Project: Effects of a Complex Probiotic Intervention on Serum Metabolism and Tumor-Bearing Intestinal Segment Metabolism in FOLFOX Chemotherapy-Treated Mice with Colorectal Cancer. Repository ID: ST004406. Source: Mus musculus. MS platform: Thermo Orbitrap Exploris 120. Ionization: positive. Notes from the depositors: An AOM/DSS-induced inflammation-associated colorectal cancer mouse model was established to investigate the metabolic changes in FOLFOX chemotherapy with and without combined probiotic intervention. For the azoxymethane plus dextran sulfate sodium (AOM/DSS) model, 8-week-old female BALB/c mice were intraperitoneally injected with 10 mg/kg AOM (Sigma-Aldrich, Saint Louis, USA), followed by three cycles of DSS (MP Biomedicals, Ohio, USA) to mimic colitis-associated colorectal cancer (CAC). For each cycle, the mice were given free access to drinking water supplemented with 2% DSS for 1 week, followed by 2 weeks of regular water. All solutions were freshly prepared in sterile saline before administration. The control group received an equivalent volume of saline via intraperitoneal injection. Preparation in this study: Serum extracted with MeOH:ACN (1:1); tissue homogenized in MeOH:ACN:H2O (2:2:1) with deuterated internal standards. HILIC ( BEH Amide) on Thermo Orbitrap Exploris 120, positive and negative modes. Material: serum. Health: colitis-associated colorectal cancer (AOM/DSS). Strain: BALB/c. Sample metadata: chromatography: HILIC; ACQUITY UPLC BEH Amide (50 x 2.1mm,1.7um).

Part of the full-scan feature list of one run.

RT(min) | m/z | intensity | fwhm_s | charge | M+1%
1.12 | 510.452 | 1.5e5 | 11 | - | -
1.12 | 482.325 | 1.4e5 | 15 | - | -
1.12 | 750.539 | 1.2e5 | 11 | - | -
1.12 | 213.148 | 9.9e4 | 4 | - | -
1.12 | 253.142 | 8.8e4 | 4 | - | -
1.12 | 845.594 | 8.6e4 | 6 | - | -
1.12 | 506.325 | 8.0e4 | 6 | - | -
1.12 | 279.232 | 6.8e4 | 4 | - | -
1.13 | 129.066 | 1.6e6 | 25 | 1 | 5
1.13 | 416.301 | 7.7e5 | 4 | 1 | 29
1.13 | 308.085 | 6.3e5 | 3 | - | -
1.13 | 340.991 | 5.5e5 | 3 | - | -
1.13 | 162.066 | 3.6e5 | 19 | - | -
1.13 | 325.018 | 3.4e5 | 3 | - | -
1.13 | 510.356 | 2.8e5 | 6 | - | -
1.13 | 554.324 | 2.6e5 | 7 | - | -
1.13 | 165.066 | 2.2e5 | 7 | - | -
1.13 | 337.143 | 1.8e5 | 29 | - | -
1.13 | 342.989 | 1.8e5 | 3 | - | -
1.13 | 114.893 | 1.7e5 | 5 | - | -
1.13 | 98.071 | 1.7e5 | 43 | - | -
1.13 | 89.035 | 1.5e5 | 9 | - | -
1.13 | 231.088 | 1.4e5 | 23 | - | -
1.13 | 379.223 | 1.4e5 | 14 | - | -
1.13 | 204.086 | 1.4e5 | 7 | - | -
1.13 | 530.324 | 1.2e5 | 6 | - | -
1.13 | 397.161 | 1.1e5 | 5 | - | -
1.13 | 239.139 | 1.0e5 | 11 | - | -
1.13 | 266.011 | 1.0e5 | 3 | - | -
1.13 | 98.919 | 1.0e5 | 5 | - | -
1.13 | 351.217 | 9.4e4 | 17 | - | -
1.13 | 407.229 | 9.2e4 | 4 | - | -
1.14 | 286.103 | 3.2e6 | 5 | 1 | 12
1.14 | 267.059 | 1.2e6 | 3 | - | -
1.14 | 363.217 | 9.5e5 | 6 | 1 | 23
1.14 | 335.222 | 8.7e5 | 9 | 1 | 20
1.14 | 112.050 | 6.3e5 | 5 | - | -
1.14 | 96.922 | 3.7e5 | 8 | - | -
1.14 | 283.033 | 3.1e5 | 3 | - | -
1.14 | 150.076 | 2.4e5 | 8 | - | -
1.14 | 353.232 | 2.1e5 | 12 | - | -
1.14 | 213.077 | 1.7e5 | 22 | - | -
1.14 | 132.065 | 1.6e5 | 28 | - | -
1.14 | 454.294 | 1.5e5 | 7 | - | -
1.14 | 360.027 | 1.4e5 | 3 | - | -
1.14 | 339.134 | 1.3e5 | 15 | - | -
1.14 | 388.270 | 9.0e4 | 6 | - | -
1.14 | 827.704 | 8.5e4 | 4 | - | -
1.14 | 622.372 | 8.4e4 | 4 | - | -
1.16 | 79.452 | 4.0e5 | 3 | - | -
1.16 | 317.211 | 3.8e5 | 9 | 1 | 23
1.16 | 85.028 | 3.0e5 | 31 | - | -
1.16 | 362.974 | 2.0e5 | 17 | - | -
1.16 | 80.948 | 2.0e5 | 11 | - | -
1.16 | 133.049 | 1.9e5 | 5 | - | -
1.16 | 299.089 | 1.2e5 | 20 | - | -
1.16 | 299.200 | 9.9e4 | 4 | - | -
1.16 | 738.951 | 9.5e4 | 3 | - | -
1.16 | 468.389 | 7.4e4 | 15 | - | -
1.17 | 257.113 | 1.0e6 | 5 | - | -
1.17 | 739.101 | 5.8e5 | 13 | - | -
1.17 | 737.104 | 2.8e5 | 12 | - | -
1.17 | 745.093 | 2.7e5 | 13 | - | -
1.17 | 290.002 | 2.4e5 | 16 | - | -
1.17 | 315.107 | 2.2e5 | 3 | - | -
1.17 | 91.966 | 2.2e5 | 9 | - | -
1.17 | 210.133 | 2.0e5 | 6 | - | -
1.17 | 282.279 | 1.5e5 | 7 | - | -
1.17 | 305.976 | 1.4e5 | 5 | - | -
1.17 | 364.084 | 1.4e5 | 7 | - | -
1.17 | 313.078 | 1.4e5 | 5 | - | -
1.17 | 740.086 | 1.1e5 | 3 | - | -
1.17 | 994.109 | 1.1e5 | 3 | - | -
1.17 | 160.080 | 9.9e4 | 10 | - | -
1.18 | 733.996 | 1.4e6 | 15 | - | -
1.18 | 731.999 | 1.3e6 | 14 | - | -
1.18 | 730.002 | 6.8e5 | 14 | - | -
1.18 | 741.099 | 5.8e5 | 14 | - | -
1.18 | 720.019 | 4.7e5 | 22 | - | -
1.18 | 343.005 | 4.6e5 | 19 | - | -
1.18 | 262.103 | 3.8e5 | 4 | - | -
1.18 | 714.029 | 2.6e5 | 21 | - | -
1.18 | 728.005 | 2.4e5 | 12 | - | -
1.18 | 584.473 | 2.2e5 | 35 | - | -
1.18 | 368.078 | 2.0e5 | 9 | - | -
1.18 | 181.999 | 2.0e5 | 19 | - | -
1.18 | 156.984 | 1.8e5 | 7 | - | -
1.18 | 674.096 | 1.7e5 | 3 | - | -
1.18 | 288.005 | 1.7e5 | 16 | - | -
1.18 | 169.061 | 1.5e5 | 26 | - | -
1.18 | 207.071 | 1.2e5 | 10 | - | -
1.18 | 484.436 | 1.2e5 | 7 | - | -
1.18 | 741.985 | 1.2e5 | 9 | - | -
1.19 | 79.008 | 1.4e6 | 3 | - | -
1.19 | 358.979 | 5.4e5 | 11 | - | -
1.19 | 356.982 | 2.8e5 | 13 | - | -
1.19 | 628.499 | 1.9e5 | 47 | - | -
1.19 | 346.999 | 1.9e5 | 13 | - | -
1.19 | 291.999 | 1.8e5 | 14 | - | -
1.19 | 564.521 | 1.8e5 | 7 | - | -
1.19 | 561.526 | 1.7e5 | 8 | - | -
1.19 | 197.973 | 1.7e5 | 16 | - | -
1.19 | 996.110 | 1.5e5 | 5 | - | -
1.19 | 205.075 | 1.3e5 | 11 | - | -
1.19 | 673.097 | 1.3e5 | 3 | - | -
1.19 | 725.529 | 1.3e5 | 13 | - | -
1.19 | 841.716 | 1.1e5 | 13 | - | -
1.20 | 79.230 | 1.9e6 | 3 | - | -
1.20 | 186.221 | 1.0e6 | 76 | - | -
1.20 | 79.674 | 7.7e5 | 4 | - | -
1.20 | 711.135 | 2.6e5 | 17 | - | -
1.20 | 199.970 | 1.9e5 | 15 | - | -
1.20 | 747.090 | 1.4e5 | 7 | - | -
1.20 | 179.064 | 1.0e5 | 17 | - | -
1.21 | 389.056 | 1.0e6 | 19 | - | -
1.21 | 737.990 | 7.8e5 | 13 | - | -
1.21 | 230.046 | 6.5e5 | 16 | - | -
1.21 | 603.065 | 6.3e5 | 21 | - | -
1.21 | 540.447 | 2.8e5 | 46 | - | -
1.21 | 341.008 | 2.5e5 | 19 | - | -
1.21 | 366.081 | 2.4e5 | 11 | - | -
1.21 | 196.067 | 2.0e5 | 10 | - | -
1.21 | 722.533 | 2.0e5 | 9 | - | -
1.21 | 194.070 | 1.9e5 | 13 | - | -
1.21 | 1088.748 | 1.8e5 | 16 | - | -
1.21 | 472.555 | 1.7e5 | 23 | - | -
1.21 | 882.543 | 1.6e5 | 8 | - | -
1.21 | 883.539 | 1.6e5 | 9 | - | -
1.21 | 666.055 | 1.6e5 | 19 | - | -
1.21 | 71.037 | 1.4e5 | 9 | - | -
1.21 | 249.070 | 1.0e5 | 7 | - | -
1.22 | 247.092 | 2.5e6 | 5 | 1 | 10
1.22 | 391.053 | 2.3e6 | 22 | - | -
1.22 | 115.050 | 2.3e6 | 5 | - | -
1.22 | 501.053 | 2.0e6 | 22 | - | -
1.22 | 442.059 | 1.7e6 | 17 | - | -
1.22 | 660.063 | 1.3e6 | 21 | - | -
1.22 | 395.047 | 1.2e6 | 25 | - | -
1.22 | 735.993 | 1.2e6 | 16 | - | -
1.22 | 605.062 | 1.1e6 | 19 | - | -
1.22 | 503.050 | 9.2e5 | 21 | - | -
1.22 | 495.062 | 7.3e5 | 20 | - | -
1.22 | 1112.588 | 6.2e5 | 16 | - | -
1.22 | 360.977 | 5.3e5 | 12 | - | -
1.22 | 1033.082 | 4.8e5 | 19 | - | -
1.22 | 739.987 | 4.2e5 | 15 | - | -
1.22 | 397.044 | 3.8e5 | 21 | - | -
1.22 | 345.002 | 3.7e5 | 21 | - | -
1.22 | 229.082 | 3.5e5 | 5 | - | -
1.22 | 211.071 | 3.1e5 | 5 | - | -
1.22 | 1032.084 | 2.9e5 | 14 | - | -
1.22 | 552.560 | 2.8e5 | 16 | - | -
1.22 | 714.981 | 2.7e5 | 15 | - | -
1.22 | 562.524 | 2.6e5 | 10 | - | -
1.22 | 715.129 | 2.2e5 | 16 | - | -
1.22 | 105.090 | 2.2e5 | 8 | - | -
1.22 | 827.060 | 2.2e5 | 16 | - | -
1.22 | 291.038 | 2.1e5 | 23 | - | -
1.22 | 346.038 | 2.0e5 | 13 | - | -
1.22 | 496.421 | 2.0e5 | 49 | - | -
1.22 | 286.044 | 1.9e5 | 18 | - | -
1.22 | 654.072 | 1.9e5 | 23 | - | -
1.22 | 723.531 | 1.6e5 | 12 | - | -
1.23 | 448.050 | 3.1e6 | 22 | - | -
1.23 | 181.037 | 2.8e6 | 13 | - | -
1.23 | 499.056 | 2.5e6 | 22 | - | -
1.23 | 721.055 | 2.5e6 | 19 | 1 | 6
1.23 | 872.076 | 2.1e6 | 18 | - | -
1.23 | 393.050 | 2.1e6 | 23 | - | -
1.23 | 79.230 | 2.1e6 | 15 | - | -
1.23 | 497.059 | 2.0e6 | 22 | - | -
1.23 | 873.075 | 2.0e6 | 19 | - | -
1.23 | 79.008 | 1.8e6 | 17 | - | -
1.23 | 79.452 | 1.6e6 | 13 | - | -
1.23 | 289.041 | 1.6e6 | 17 | - | -
1.23 | 344.041 | 1.4e6 | 16 | - | -
1.23 | 450.048 | 1.2e6 | 20 | - | -
1.23 | 232.043 | 9.4e5 | 14 | - | -
1.23 | 78.786 | 9.1e5 | 18 | - | -
1.23 | 79.674 | 9.0e5 | 5 | - | -
1.23 | 981.078 | 7.8e5 | 19 | - | -
1.23 | 339.047 | 7.7e5 | 15 | - | -
1.23 | 447.051 | 5.9e5 | 17 | - | -
1.23 | 978.083 | 5.2e5 | 17 | - | -
1.23 | 815.078 | 5.0e5 | 20 | - | -
1.23 | 1116.583 | 4.4e5 | 20 | - | -
1.23 | 234.040 | 4.1e5 | 16 | - | -
1.23 | 984.073 | 3.9e5 | 13 | - | -
1.23 | 713.567 | 3.6e5 | 9 | - | -
1.23 | 417.555 | 3.6e5 | 15 | - | -
1.23 | 505.047 | 3.0e5 | 20 | - | -
1.23 | 549.064 | 3.0e5 | 15 | - | -
1.23 | 183.034 | 3.0e5 | 15 | - | -
1.23 | 876.567 | 2.9e5 | 11 | 1 | 78
1.23 | 611.052 | 2.9e5 | 16 | - | -
1.23 | 1110.591 | 2.9e5 | 8 | - | -
1.23 | 712.569 | 2.9e5 | 7 | - | -
1.23 | 312.547 | 2.7e5 | 7 | - | -
1.23 | 875.571 | 2.7e5 | 15 | - | -
1.23 | 88.064 | 2.5e5 | 11 | - | -
1.23 | 364.551 | 2.4e5 | 8 | - | -
1.23 | 1118.578 | 2.3e5 | 18 | - | -
1.23 | 392.051 | 2.1e5 | 20 | - | -
1.23 | 997.747 | 2.1e5 | 19 | - | -
1.23 | 976.085 | 2.0e5 | 12 | - | -
1.23 | 343.041 | 2.0e5 | 15 | - | -
1.23 | 78.564 | 1.9e5 | 17 | - | -
1.23 | 558.051 | 1.9e5 | 21 | - | -
1.23 | 97.028 | 1.9e5 | 9 | - | -
1.23 | 885.540 | 1.7e5 | 11 | - | -
1.23 | 473.553 | 1.6e5 | 21 | - | -
1.23 | 269.074 | 1.6e5 | 4 | - | -
1.23 | 132.899 | 1.5e5 | 19 | - | -
1.23 | 178.040 | 1.4e5 | 10 | - | -
1.23 | 284.047 | 1.4e5 | 9 | - | -
1.23 | 982.574 | 1.4e5 | 21 | - | -
1.23 | 1068.418 | 1.3e5 | 13 | - | -
1.23 | 80.118 | 1.1e5 | 13 | - | -
1.23 | 710.570 | 1.1e5 | 15 | - | -
1.24 | 552.060 | 3.0e6 | 17 | - | -
1.24 | 553.058 | 2.7e6 | 16 | - | -
1.24 | 554.057 | 2.3e6 | 16 | 1 | 49
1.24 | 874.073 | 2.2e6 | 18 | 1 | 75
1.24 | 551.061 | 2.1e6 | 12 | - | -
1.24 | 1188.099 | 1.7e6 | 19 | 1 | 16
1.24 | 821.070 | 1.5e6 | 18 | - | -
1.24 | 115.063 | 1.4e6 | 6 | - | -
1.24 | 550.062 | 1.4e6 | 15 | - | -
1.24 | 658.066 | 1.3e6 | 17 | - | -
1.24 | 817.076 | 1.2e6 | 19 | 1 | 15
1.24 | 871.077 | 1.2e6 | 18 | - | -
1.24 | 607.059 | 1.2e6 | 21 | 1 | 38
1.24 | 823.067 | 9.9e5 | 19 | - | -
1.24 | 877.069 | 9.9e5 | 15 | 1 | 62
1.24 | 870.079 | 8.6e5 | 17 | - | -
1.24 | 980.080 | 7.5e5 | 21 | - | -
1.24 | 656.069 | 7.2e5 | 19 | - | -
1.24 | 445.054 | 6.9e5 | 15 | - | -
1.24 | 979.081 | 5.7e5 | 18 | - | -
1.24 | 743.096 | 5.2e5 | 13 | - | -
1.24 | 418.553 | 5.0e5 | 17 | - | -
1.24 | 664.057 | 4.6e5 | 17 | - | -
1.24 | 79.896 | 3.5e5 | 19 | - | -
1.24 | 311.548 | 3.5e5 | 11 | - | -
1.24 | 869.080 | 3.0e5 | 17 | - | -
1.24 | 872.575 | 2.9e5 | 15 | - | -
1.24 | 977.085 | 2.8e5 | 18 | - | -
1.24 | 714.997 | 2.5e5 | 12 | - | -
1.24 | 449.048 | 2.5e5 | 13 | - | -
1.24 | 715.146 | 2.4e5 | 23 | - | -
1.24 | 929.072 | 2.1e5 | 5 | - | -
1.24 | 141.067 | 2.0e5 | 9 | - | -
1.24 | 1116.081 | 1.8e5 | 18 | - | -
1.24 | 1069.749 | 1.6e5 | 7 | - | -
1.24 | 548.066 | 1.5e5 | 22 | - | -
1.24 | 394.047 | 1.5e5 | 5 | - | -
1.24 | 310.549 | 1.4e5 | 13 | - | -
1.24 | 884.537 | 1.4e5 | 6 | - | -
1.24 | 1029.090 | 1.3e5 | 7 | - | -
1.24 | 979.579 | 1.3e5 | 12 | - | -
1.26 | 819.073 | 1.7e6 | 19 | - | -
1.26 | 250.104 | 1.3e6 | 5 | 1 | 10
1.26 | 662.060 | 8.6e5 | 20 | - | -
1.26 | 1113.587 | 6.8e5 | 21 | - | -
1.26 | 1186.102 | 6.3e5 | 17 | - | -
1.26 | 825.064 | 5.8e5 | 16 | - | -
1.26 | 341.044 | 5.2e5 | 14 | - | -
1.26 | 419.552 | 4.8e5 | 15 | - | -
1.26 | 604.064 | 4.7e5 | 9 | - | -
1.26 | 181.053 | 4.4e5 | 7 | - | -
1.26 | 337.050 | 4.0e5 | 15 | - | -
1.26 | 1036.078 | 3.7e5 | 9 | 1 | 77
1.26 | 871.577 | 2.6e5 | 16 | - | -
1.26 | 711.569 | 2.2e5 | 15 | - | -
1.26 | 443.057 | 2.2e5 | 12 | - | -
1.26 | 1109.591 | 2.0e5 | 13 | - | -
1.26 | 554.557 | 2.0e5 | 12 | - | -
1.26 | 183.996 | 1.9e5 | 17 | - | -
1.26 | 563.523 | 1.9e5 | 10 | - | -
1.26 | 132.677 | 1.8e5 | 30 | - | -
1.26 | 551.560 | 1.8e5 | 13 | - | -
1.26 | 997.081 | 1.8e5 | 6 | - | -
1.26 | 601.069 | 1.7e5 | 17 | - | -
1.26 | 416.556 | 1.6e5 | 13 | - | -
1.26 | 925.079 | 1.6e5 | 26 | 1 | 86
1.26 | 132.455 | 1.6e5 | 29 | - | -
1.26 | 363.553 | 1.5e5 | 5 | - | -
1.26 | 880.064 | 1.4e5 | 21 | - | -
1.26 | 813.081 | 1.4e5 | 12 | - | -
1.26 | 1030.088 | 1.4e5 | 14 | - | -
1.26 | 182.103 | 1.3e5 | 4 | - | -
1.26 | 725.049 | 1.2e5 | 6 | - | -
1.26 | 996.414 | 9.7e4 | 8 | - | -
1.27 | 138.043 | 3.8e5 | 6 | - | -
1.27 | 553.559 | 3.1e5 | 7 | - | -
1.27 | 1117.581 | 2.8e5 | 19 | - | -
1.27 | 471.557 | 2.3e5 | 12 | - | -
1.27 | 1113.086 | 1.9e5 | 10 | - | -
1.27 | 1119.576 | 1.7e5 | 17 | - | -
1.27 | 288.041 | 1.3e5 | 15 | - | -
1.27 | 724.012 | 1.2e5 | 13 | - | -
1.28 | 268.104 | 4.1e5 | 7 | - | -
1.28 | 136.048 | 3.3e5 | 5 | - | -
1.28 | 868.082 | 2.1e5 | 15 | - | -
1.28 | 114.055 | 1.6e5 | 12 | - | -
1.28 | 908.078 | 1.5e5 | 17 | - | -
1.28 | 114.034 | 1.3e5 | 5 | - | -
1.28 | 456.404 | 1.2e5 | 10 | - | -
1.28 | 195.123 | 1.2e5 | 7 | - | -
1.28 | 730.071 | 1.1e5 | 6 | - | -
1.28 | 1141.084 | 1.1e5 | 4 | - | -
1.29 | 820.070 | 1.8e5 | 11 | - | -
1.29 | 180.037 | 1.3e5 | 14 | - | -
1.29 | 687.201 | 9.8e4 | 9 | - | -
1.30 | 557.052 | 2.7e5 | 18 | - | -
1.30 | 999.078 | 1.6e5 | 28 | - | -
1.30 | 1000.410 | 1.4e5 | 5 | - | -
1.30 | 731.400 | 1.2e5 | 13 | - | -
1.30 | 571.461 | 9.5e4 | 4 | - | -
1.31 | 258.108 | 3.7e5 | 6 | - | -
1.31 | 500.054 | 2.0e5 | 24 | - | -
1.31 | 822.069 | 1.6e5 | 18 | - | -
1.31 | 536.165 | 1.6e5 | 35 | - | -
1.31 | 910.074 | 1.5e5 | 20 | - | -
1.31 | 223.071 | 1.5e5 | 6 | - | -
1.31 | 506.324 | 1.4e5 | 14 | - | -
1.31 | 470.558 | 1.2e5 | 16 | - | -
1.31 | 1195.585 | 1.1e5 | 15 | - | -
1.31 | 132.233 | 1.1e5 | 15 | - | -
1.31 | 111.092 | 9.5e4 | 16 | - | -
1.31 | 193.061 | 9.1e4 | 3 | - | -
1.32 | 259.092 | 4.1e5 | 5 | - | -
1.32 | 999.744 | 1.8e5 | 27 | - | -
1.32 | 1114.085 | 1.7e5 | 27 | - | -
1.32 | 157.076 | 1.1e5 | 10 | - | -
1.32 | 177.066 | 1.0e5 | 4 | - | -
1.33 | 112.050 | 5.2e5 | 7 | - | -
1.33 | 1031.086 | 3.6e5 | 19 | - | -
1.33 | 612.183 | 1.9e5 | 57 | - | -
1.33 | 809.588 | 1.5e5 | 7 | - | -
1.33 | 364.220 | 1.4e5 | 18 | - | -
1.33 | 981.575 | 1.4e5 | 13 | - | -
1.33 | 87.512 | 8.0e4 | 7 | - | -
1.34 | 263.102 | 9.1e5 | 4 | 1 | 14
1.34 | 454.389 | 2.1e5 | 11 | - | -
1.34 | 928.074 | 1.2e5 | 17 | - | -
1.34 | 1034.581 | 1.2e5 | 13 | - | -
1.34 | 179.064 | 1.1e5 | 19 | - | -
1.35 | 231.087 | 1.6e5 | 25 | - | -
1.35 | 758.222 | 1.4e5 | 37 | 1 | 66
1.35 | 1112.087 | 1.1e5 | 11 | - | -
1.35 | 978.748 | 9.4e4 | 13 | - | -
1.37 | 420.550 | 2.8e5 | 21 | - | -
1.37 | 421.549 | 2.1e5 | 17 | - | -
1.37 | 450.358 | 1.5e5 | 10 | - | -
1.37 | 986.072 | 1.3e5 | 7 | - | -
1.37 | 1069.084 | 1.2e5 | 16 | - | -
1.37 | 1196.583 | 1.0e5 | 8 | - | -
1.37 | 363.553 | 8.9e4 | 5 | - | -
1.38 | 1087.418 | 1.8e5 | 24 | - | -
1.38 | 820.405 | 1.5e5 | 16 | - | -
1.38 | 113.046 | 7.6e4 | 3 | - | -
1.39 | 622.408 | 2.4e5 | 19 | - | -
1.39 | 1070.416 | 2.2e5 | 19 | - | -
1.39 | 338.342 | 1.3e5 | 19 | - | -
1.39 | 118.068 | 1.3e5 | 7 | - | -
1.39 | 336.225 | 1.1e5 | 15 | - | -
1.39 | 307.107 | 1.1e5 | 17 | - | -
1.39 | 186.944 | 9.6e4 | 5 | - | -
1.39 | 72.044 | 9.5e4 | 19 | - | -
1.39 | 1194.587 | 9.4e4 | 3 | - | -
1.40 | 1141.088 | 1.3e5 | 5 | - | -
1.40 | 353.232 | 1.3e5 | 15 | - | -
1.40 | 279.093 | 1.1e5 | 17 | - | -
1.40 | 474.553 | 9.4e4 | 3 | - | -
1.40 | 1193.588 | 7.7e4 | 4 | - | -
1.41 | 448.342 | 1.7e6 | 12 | 1 | 32
1.41 | 927.076 | 1.8e5 | 28 | - | -
1.41 | 979.414 | 1.4e5 | 28 | - | -
1.41 | 502.051 | 1.1e5 | 8 | - | -
1.41 | 1089.414 | 1.1e5 | 9 | - | -
1.41 | 147.055 | 8.6e4 | 7 | - | -
1.41 | 167.081 | 7.4e4 | 7 | - | -
1.42 | 428.374 | 1.8e6 | 11 | - | -
1.42 | 173.085 | 2.0e5 | 54 | - | -
1.42 | 130.159 | 1.1e5 | 10 | - | -
1.43 | 452.373 | 2.1e5 | 9 | - | -
1.43 | 1113.086 | 1.2e5 | 8 | - | -
1.43 | 208.072 | 9.6e4 | 5 | - | -
1.44 | 226.082 | 1.7e6 | 6 | 1 | 10
1.44 | 982.743 | 1.4e5 | 4 | - | -
1.44 | 97.039 | 9.2e4 | 10 | - | -
1.45 | 775.574 | 1.2e6 | 13 | - | -
1.45 | 429.377 | 5.8e5 | 10 | 1 | 19
1.45 | 777.589 | 4.4e5 | 15 | 1 | 42
1.45 | 1069.749 | 1.6e5 | 13 | - | -
1.45 | 121.032 | 1.5e5 | 25 | - | -
1.47 | 90.410 | 1.5e6 | 3 | - | -
1.47 | 831.637 | 1.1e6 | 13 | 1 | 60
1.47 | 594.376 | 2.8e5 | 13 | - | -
